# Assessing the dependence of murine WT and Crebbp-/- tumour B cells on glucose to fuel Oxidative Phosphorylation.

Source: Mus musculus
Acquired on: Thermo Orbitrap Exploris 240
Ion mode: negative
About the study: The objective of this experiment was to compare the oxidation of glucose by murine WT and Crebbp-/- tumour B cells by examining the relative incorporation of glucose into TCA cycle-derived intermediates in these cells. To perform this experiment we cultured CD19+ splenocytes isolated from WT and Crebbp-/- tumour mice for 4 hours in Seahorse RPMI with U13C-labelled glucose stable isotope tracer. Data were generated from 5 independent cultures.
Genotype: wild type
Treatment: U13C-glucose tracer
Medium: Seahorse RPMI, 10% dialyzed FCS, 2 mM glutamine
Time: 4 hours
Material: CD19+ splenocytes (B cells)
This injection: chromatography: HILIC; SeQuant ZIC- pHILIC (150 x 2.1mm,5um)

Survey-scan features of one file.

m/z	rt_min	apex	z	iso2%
94.981	6.87	3.2e6	-	-
166.054	6.88	6.5e6	1	5
170.997	6.93	8.9e5	1	-
166.054	6.94	6.7e6	-	-
94.981	6.99	3.4e6	-	-
172.958	7.01	2.2e6	-	-
170.997	7.07	9.0e5	-	-
118.051	7.18	9.1e5	1	-
80.965	7.19	9.4e5	-	-
170.997	7.22	9.6e5	-	-
221.053	7.24	9.7e5	-	-
94.981	7.29	3.5e6	-	-
124.007	7.32	9.6e6	-	-
335.095	7.32	1.6e6	1	-
297.973	7.32	1.6e6	-	-
163.062	7.33	1.2e6	-	-
81.046	7.33	1.2e6	-	-
124.007	7.36	2.3e7	-	-
499.051	7.39	1.8e6	1	19
126.003	7.39	1.0e6	1	-
249.022	7.41	4.1e6	1	9
624.066	7.41	9.9e5	1	23
749.081	7.41	7.4e5	1	27
163.062	7.44	1.2e6	-	-
124.007	7.47	2.3e7	-	-
80.965	7.47	9.9e5	-	-
271.004	7.49	1.5e6	-	-
166.054	7.52	3.9e6	-	-
94.981	7.53	2.8e6	-	-
172.958	7.55	8.2e5	-	-
124.007	7.59	6.2e6	-	-
166.054	7.59	5.4e6	-	-
194.906	7.61	1.5e6	-	-
116.929	7.61	1.3e6	-	-
172.958	7.64	1.8e6	-	-
166.054	7.69	4.9e6	-	-
172.958	7.72	2.2e6	-	-
170.997	7.72	8.1e5	-	-
145.062	7.74	1.9e6	-	-
80.965	7.78	9.3e5	-	-
145.062	7.82	4.1e6	1	1
94.981	7.82	3.4e6	-	-
319.027	7.82	1.4e6	1	7
94.981	7.85	3.5e6	-	-
146.046	7.86	9.1e5	-	-
131.046	7.89	3.0e6	1	-
305.011	7.91	9.7e5	1	7
146.046	7.92	2.0e6	-	-
194.906	7.94	2.2e6	-	-
172.958	7.97	1.6e6	-	-
146.046	7.99	2.6e6	-	-
94.981	8.00	3.5e6	-	-
170.997	8.02	8.5e5	-	-
81.046	8.03	1.0e6	-	-
328.059	8.05	7.5e5	1	5
161.046	8.08	7.5e5	1	-
146.046	8.09	1.1e7	-	-
147.049	8.14	1.2e6	-	-
168.028	8.16	1.0e6	-	-
146.046	8.17	2.0e7	1	2
128.035	8.19	6.5e5	1	-
315.081	8.20	2.3e6	1	5
357.134	8.20	1.3e6	1	4
80.965	8.20	9.5e5	-	-
337.063	8.20	6.6e5	1	5
168.028	8.23	1.0e6	1	-
165.019	8.23	7.1e5	1	-
194.906	8.26	4.3e6	-	-
272.883	8.26	8.5e5	-	-
94.981	8.28	3.2e6	-	-
132.030	8.28	1.6e6	-	-
166.054	8.30	2.9e6	-	-
172.958	8.30	7.4e5	-	-
174.041	8.30	6.9e5	-	-
132.030	8.34	1.2e7	1	-
94.981	8.34	3.1e6	-	-
96.970	8.36	9.6e5	-	-
81.046	8.39	9.9e5	-	-
174.041	8.42	2.4e6	1	1
133.034	8.42	1.7e6	1	18
88.040	8.42	9.7e5	1	2
287.050	8.44	3.4e6	1	4
343.118	8.44	1.1e6	1	5
170.997	8.44	7.5e5	-	-
132.030	8.45	2.5e7	1	2
80.965	8.45	9.2e5	-	-
166.054	8.53	2.8e6	-	-
170.997	8.53	7.6e5	-	-
132.030	8.56	7.1e6	-	-
94.981	8.56	3.8e6	-	-
172.958	8.61	3.7e6	-	-
194.906	8.62	5.4e6	-	-
272.883	8.62	1.2e6	-	-
195.906	8.62	9.4e5	1	-
94.981	8.67	4.5e6	-	-
80.965	8.67	8.5e5	-	-
172.958	8.72	4.5e6	-	-
166.054	8.72	3.2e6	-	-
232.925	8.72	9.6e5	-	-
94.981	8.73	4.5e6	1	-
154.947	8.76	8.5e5	-	-
145.014	8.94	8.5e5	-	-
145.014	9.00	1.2e6	1	-
426.022	9.00	9.1e5	1	-
140.012	9.01	2.8e6	1	-
351.100	9.05	7.8e5	1	5
78.959	9.05	6.6e5	-	-
194.906	9.06	2.5e6	-	-
281.031	9.06	1.5e6	1	-
116.929	9.06	1.1e6	-	-
295.966	9.06	8.8e5	-	-
303.013	9.06	7.7e5	1	-
217.989	9.06	6.9e5	-	-
80.965	9.09	9.0e5	-	-
170.997	9.09	8.3e5	-	-
237.989	9.11	1.3e6	-	-
176.936	9.12	5.4e6	-	-
78.959	9.12	2.9e6	-	-
196.895	9.12	1.1e6	-	-
194.946	9.14	1.8e7	1	3
158.925	9.17	7.9e5	-	-
176.936	9.19	2.2e7	1	1
78.959	9.19	1.1e7	-	-
512.823	9.19	5.3e6	-	-
390.900	9.19	5.2e6	-	-
202.079	9.19	1.7e6	1	-
96.970	9.20	6.2e7	1	1
194.946	9.20	3.5e7	1	-
292.923	9.20	1.6e7	1	3
78.959	9.20	1.1e7	-	-
196.895	9.20	1.1e7	-	-
178.884	9.20	9.1e5	-	-
78.959	9.22	1.0e7	-	-
488.877	9.22	2.5e6	-	-
586.854	9.22	1.5e6	-	-
684.831	9.22	8.3e5	-	-
158.925	9.22	8.3e5	-	-
96.970	9.23	6.1e7	1	-
78.959	9.23	9.4e6	-	-
414.846	9.23	1.9e6	1	4
80.965	9.25	1.0e6	-	-
78.959	9.26	8.4e6	-	-
196.895	9.26	7.1e6	-	-
610.800	9.30	2.8e6	1	5
78.959	9.34	5.0e6	-	-
133.014	9.34	4.1e6	1	2
510.859	9.34	7.8e5	-	-
96.970	9.36	2.6e7	-	-
412.882	9.36	1.6e6	-	-
78.959	9.39	3.9e6	-	-
196.895	9.42	4.4e6	-	-
196.895	9.53	3.8e6	-	-
314.905	9.53	1.1e6	-	-
571.068	9.57	6.9e5	1	16
78.959	9.59	2.1e6	-	-
334.880	9.64	1.6e6	1	4
216.928	9.64	7.3e5	-	-
196.895	9.74	5.2e6	-	-
194.906	9.74	9.5e5	-	-
274.872	9.74	6.5e5	-	-
254.913	9.79	2.3e6	-	-
216.928	9.79	7.4e5	-	-
196.895	9.87	3.5e6	-	-
94.981	9.87	1.8e6	-	-
116.929	9.87	1.7e6	-	-
194.906	9.87	1.6e6	-	-
274.872	9.87	7.2e5	-	-
308.057	9.88	7.0e5	-	-
314.880	9.90	7.0e5	-	-
505.988	9.95	7.3e5	1	7
96.960	9.96	2.2e6	-	-
96.970	9.99	6.4e6	-	-
176.936	10.03	1.5e6	-	-
194.937	10.04	1.0e6	-	-
194.928	10.06	7.1e5	-	-
196.895	10.07	3.4e6	-	-
194.906	10.07	3.3e6	-	-
274.872	10.07	1.1e6	-	-
272.883	10.07	8.6e5	-	-
116.929	10.07	8.0e5	-	-
94.981	10.10	1.9e6	-	-
174.937	10.10	9.8e5	-	-
194.906	10.15	3.2e6	-	-
196.895	10.15	2.9e6	-	-
274.872	10.15	1.0e6	-	-
272.883	10.15	8.3e5	-	-
94.981	10.21	1.8e6	-	-
96.960	10.31	5.0e6	-	-
96.970	10.31	3.7e6	-	-
194.928	10.35	1.2e6	-	-
272.883	10.35	6.5e5	-	-
96.960	10.37	5.6e6	-	-
174.937	10.37	1.2e6	-	-
173.009	10.42	1.2e6	1	2
194.906	10.48	3.9e6	-	-
96.970	10.48	3.2e6	-	-
196.895	10.48	1.7e6	-	-
272.883	10.48	1.0e6	-	-
274.872	10.48	7.8e5	-	-
170.997	10.51	8.0e5	-	-
163.062	10.53	1.0e6	-	-
94.981	10.54	1.9e6	-	-
81.046	10.57	7.2e5	-	-
80.965	10.59	7.9e5	-	-
174.947	10.64	9.8e5	-	-
80.965	10.72	7.7e5	-	-
96.970	10.77	2.7e6	-	-
163.062	10.77	9.8e5	-	-
94.981	10.78	2.0e6	-	-
252.924	10.78	6.8e5	-	-
80.965	10.86	7.8e5	-	-
96.970	10.89	2.3e6	-	-
163.062	10.91	1.0e6	-	-
81.046	10.93	7.0e5	-	-
96.970	11.01	2.3e6	-	-
191.020	11.01	1.4e6	-	-
194.906	11.04	4.9e6	-	-
272.883	11.04	9.9e5	-	-
80.965	11.04	7.7e5	-	-
96.970	11.07	2.1e6	-	-
194.906	11.09	1.2e6	-	-
163.062	11.09	9.5e5	-	-
80.965	11.09	7.2e5	-	-
81.046	11.09	6.9e5	-	-
94.981	11.12	2.1e6	-	-
96.970	11.20	1.9e6	-	-
80.965	11.20	7.6e5	-	-
94.981	11.26	2.1e6	1	-
163.062	11.26	9.7e5	-	-
272.883	11.30	8.9e5	-	-
94.981	11.33	2.2e6	-	-
194.906	11.38	5.3e6	-	-
272.883	11.38	8.9e5	-	-
195.906	11.38	8.6e5	-	-
94.981	11.47	2.3e6	-	-
96.970	11.51	1.7e6	-	-
94.981	11.52	2.3e6	-	-
172.958	11.54	8.8e5	-	-
94.981	11.55	2.2e6	-	-
194.906	11.59	9.0e6	-	-
195.906	11.59	1.4e6	1	3
272.883	11.59	1.4e6	-	-
216.854	11.59	9.8e5	-	-
294.831	11.59	7.5e5	-	-
96.970	11.68	1.5e6	-	-
94.981	11.70	2.3e6	-	-
80.965	11.71	7.5e5	-	-
172.958	11.75	1.0e6	-	-
96.970	11.86	1.4e6	-	-
163.062	11.86	9.5e5	-	-
94.981	11.88	2.4e6	-	-
194.906	11.91	2.8e6	-	-
163.062	11.91	9.1e5	-	-
166.054	11.96	1.8e6	-	-
172.958	11.97	1.1e6	-	-
94.981	12.02	2.2e6	-	-
163.062	12.04	9.0e5	-	-
172.958	12.06	1.2e6	-	-
94.981	12.12	2.5e6	1	-
94.981	12.15	2.4e6	-	-
163.062	12.20	9.1e5	-	-
194.906	12.30	6.3e6	-	-
195.906	12.30	1.0e6	1	-
272.883	12.30	8.3e5	-	-
80.965	12.30	7.5e5	-	-
172.958	12.36	1.3e6	-	-
96.970	12.51	1.1e6	-	-
80.965	12.52	7.3e5	-	-
94.981	12.54	2.5e6	-	-
172.958	12.54	1.3e6	-	-
163.062	12.55	9.2e5	-	-
194.906	12.62	6.1e6	-	-
195.906	12.62	9.8e5	1	-
272.883	12.62	7.7e5	-	-
94.981	12.67	2.5e6	-	-
194.906	12.72	3.3e6	-	-
166.054	12.81	1.9e6	-	-
194.906	12.99	8.9e5	-	-
163.062	12.99	8.7e5	-	-
172.958	13.06	1.2e6	-	-
94.981	13.07	2.4e6	-	-
163.062	13.11	8.9e5	-	-
194.906	13.12	6.9e6	-	-
195.906	13.12	1.1e6	1	-
272.883	13.12	8.6e5	-	-
172.958	13.20	1.3e6	-	-
166.054	13.22	1.8e6	-	-
172.958	13.43	1.2e6	-	-
96.970	13.43	8.2e5	-	-
194.906	13.48	6.1e6	-	-
195.906	13.48	9.7e5	1	-
80.965	13.48	7.0e5	-	-
272.883	13.48	6.8e5	-	-
166.054	13.54	1.8e6	-	-
163.062	13.61	8.8e5	-	-
94.981	13.63	2.4e6	-	-
172.958	13.71	1.1e6	-	-
194.906	13.82	6.7e6	-	-
94.981	13.82	1.7e6	-	-
195.906	13.82	1.1e6	-	-
272.883	13.82	7.4e5	-	-
96.970	13.84	7.3e5	-	-
194.906	13.97	1.2e6	-	-
94.981	14.03	2.2e6	-	-
94.981	14.34	2.3e6	-	-
163.062	14.41	8.3e5	-	-
94.981	14.43	2.2e6	-	-
194.906	14.51	4.1e6	-	-
94.981	14.52	2.2e6	-	-
94.981	14.70	2.0e6	-	-
163.062	14.77	8.2e5	-	-
116.929	14.82	1.4e6	-	-
194.906	14.82	1.4e6	-	-
228.932	14.91	1.9e6	-	-
100.986	14.94	1.9e6	-	-
122.968	14.96	1.2e6	-	-
188.939	14.97	1.1e6	-	-
122.968	15.02	6.0e6	-	-
202.079	15.04	1.4e6	-	-
80.965	15.04	8.3e5	-	-
184.968	15.07	6.2e6	-	-
140.978	15.07	5.9e6	-	-
206.950	15.07	4.0e6	-	-
228.932	15.08	3.6e7	-	-
144.975	15.10	2.8e6	-	-
188.939	15.11	1.7e7	-	-
96.988	15.11	1.3e6	-	-
80.965	15.11	8.1e5	-	-
228.927	15.13	1.1e6	-	-
844.719	15.14	6.8e5	1	-
272.922	15.16	1.5e6	1	-
579.811	15.16	1.5e6	1	-
738.756	15.16	1.3e6	-	-
246.942	15.16	6.8e5	-	-
228.932	15.17	7.5e7	1	2
162.960	15.17	5.3e7	1	-
400.868	15.17	4.4e7	1	2
334.896	15.17	4.3e7	1	2
294.904	15.17	3.3e7	1	2
122.968	15.17	2.7e7	1	1
188.939	15.17	2.5e7	1	1
268.924	15.17	1.7e7	-	-
440.860	15.17	1.5e7	1	-
347.886	15.17	1.5e7	-	-
367.882	15.17	1.4e7	1	-
312.914	15.17	1.2e7	1	3
166.957	15.17	1.0e7	-	-
506.832	15.17	9.9e6	1	-
612.796	15.17	9.9e6	1	4
824.725	15.17	6.0e6	1	5
546.825	15.17	4.7e6	-	-
718.761	15.17	3.3e6	-	-
202.953	15.17	2.2e6	-	-
484.850	15.17	2.1e6	1	4
685.774	15.17	1.7e6	1	-
401.369	15.17	1.5e6	-	-
348.387	15.17	1.4e6	1	-
453.850	15.17	1.2e6	-	-
791.738	15.17	9.8e5	1	-
654.788	15.17	8.7e5	-	-
683.439	15.17	8.2e5	-	-
652.789	15.17	7.0e5	-	-
100.986	15.19	1.9e7	-	-
184.968	15.19	1.3e7	1	-
140.978	15.19	1.2e7	-	-
206.950	15.19	9.0e6	1	2
202.079	15.19	4.6e6	1	-
665.779	15.19	2.3e6	1	-
632.793	15.19	1.6e6	-	-
145.984	15.19	9.3e5	-	-
789.404	15.19	7.6e5	1	-
204.971	15.19	6.7e5	-	-
80.012	15.20	2.8e6	-	-
314.900	15.20	2.1e6	1	-
802.741	15.20	1.1e6	-	-
754.082	15.20	9.1e5	-	-
122.968	15.22	2.5e7	1	-
144.975	15.22	4.3e6	1	-
559.814	15.22	2.2e6	-	-
368.384	15.22	1.4e6	-	-
378.886	15.22	9.2e5	-	-
348.888	15.22	7.5e5	-	-
164.964	15.22	7.4e5	-	-
526.828	15.22	7.1e5	-	-
707.770	15.22	6.5e5	-	-
100.986	15.23	1.9e7	-	-
334.891	15.23	7.1e5	-	-
771.743	15.25	1.2e6	-	-
163.062	15.26	1.0e6	-	-
122.968	15.28	1.8e7	-	-
122.968	15.33	1.3e7	-	-
80.965	15.34	8.6e5	-	-
163.062	15.37	9.3e5	-	-
408.855	15.42	7.6e5	1	-
416.842	15.45	1.4e6	-	-
350.870	15.45	9.3e5	1	6
116.960	15.47	1.7e6	-	-
244.906	15.47	1.3e6	-	-
310.878	15.47	1.1e6	1	7
220.887	15.47	7.5e5	-	-
